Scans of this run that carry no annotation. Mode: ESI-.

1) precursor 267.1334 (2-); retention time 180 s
407.227 [5]
267.135 [100]
96.959 [28]
95.951 [2]
79.956 [2]

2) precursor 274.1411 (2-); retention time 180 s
504.292 [1]
435.222 [1]
274.142 [100]
265.182 [1]
96.959 [9]
95.951 [2]
79.956 [2]

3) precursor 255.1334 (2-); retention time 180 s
451.256 [1]
449.276 [2]
383.189 [1]
369.175 [1]
287.132 [1]
273.117 [1]
255.133 [100]
241.129 [1]
205.089 [5]
96.959 [19]
95.951 [3]
79.956 [3]
74.023 [2]

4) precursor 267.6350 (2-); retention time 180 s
408.232 [12]
96.959 [100]
95.951 [8]
79.956 [6]
79.908 [2]

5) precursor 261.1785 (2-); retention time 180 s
265.180 [1]
261.179 [100]
252.173 [2]
225.150 [2]
219.760 [1]
217.160 [2]
211.133 [1]
155.061 [1]
132.948 [1]
129.091 [1]
96.959 [6]
92.421 [1]
84.213 [1]
80.588 [1]
79.957 [1]
77.947 [1]
77.122 [1]
77.024 [1]
73.808 [1]
71.012 [1]
59.012 [2]

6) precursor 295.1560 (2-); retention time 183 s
295.156 [100]
291.172 [19]
287.141 [13]
286.153 [1]
277.218 [3]
273.161 [2]
259.182 [10]
256.155 [2]
255.151 [36]
247.182 [2]
243.151 [1]
241.135 [1]
240.127 [2]
232.612 [1]
225.104 [1]
219.150 [2]
215.119 [2]
195.139 [1]
165.103 [2]
134.097 [7]
124.076 [9]
122.097 [1]
122.060 [3]
120.081 [3]
94.065 [1]
59.013 [4]

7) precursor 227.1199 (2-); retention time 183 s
357.280 [2]
313.148 [2]
227.120 [100]
96.959 [19]
95.951 [1]
93.034 [1]
79.956 [2]

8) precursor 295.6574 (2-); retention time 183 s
300.375 [1]
295.658 [100]
292.175 [9]
291.172 [11]
288.144 [6]
287.140 [7]
286.652 [1]
274.165 [1]
273.160 [1]
260.185 [5]
259.182 [6]
256.154 [18]
255.151 [19]
248.184 [1]
247.182 [1]
242.139 [1]
240.126 [1]
233.115 [1]
215.119 [1]
165.103 [2]
135.100 [2]
134.097 [5]
125.079 [2]
124.076 [6]
122.060 [2]
120.081 [2]
59.013 [3]

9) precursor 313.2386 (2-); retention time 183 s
313.240 [100]
295.228 [6]
277.218 [1]
251.239 [1]
201.113 [8]
199.134 [1]
183.138 [2]
171.102 [1]
155.120 [1]
130.087 [1]
129.091 [1]
96.959 [5]

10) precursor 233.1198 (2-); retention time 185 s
325.147 [1]
233.121 [100]
120.081 [1]
96.959 [20]
95.951 [1]
79.956 [2]

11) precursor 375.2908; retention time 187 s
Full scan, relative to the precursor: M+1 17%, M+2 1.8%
375.291 [100]

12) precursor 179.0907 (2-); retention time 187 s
79.956 [100]

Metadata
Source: Homo sapiens
Instrument: Thermo Q Exactive HF hybrid Orbitrap
Preparation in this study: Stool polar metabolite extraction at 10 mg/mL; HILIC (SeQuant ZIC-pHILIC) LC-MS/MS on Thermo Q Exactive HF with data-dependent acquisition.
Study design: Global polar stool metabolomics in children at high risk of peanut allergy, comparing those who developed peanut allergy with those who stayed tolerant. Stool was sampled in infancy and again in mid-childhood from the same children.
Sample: clinical group: not peanut allergic (tolerant); material: feces; chromatography: HILIC; SeQuant ZIC-pHILIC (150 x 2.1 mm,5um); allergic infant: Tolerant 8 yrs
Data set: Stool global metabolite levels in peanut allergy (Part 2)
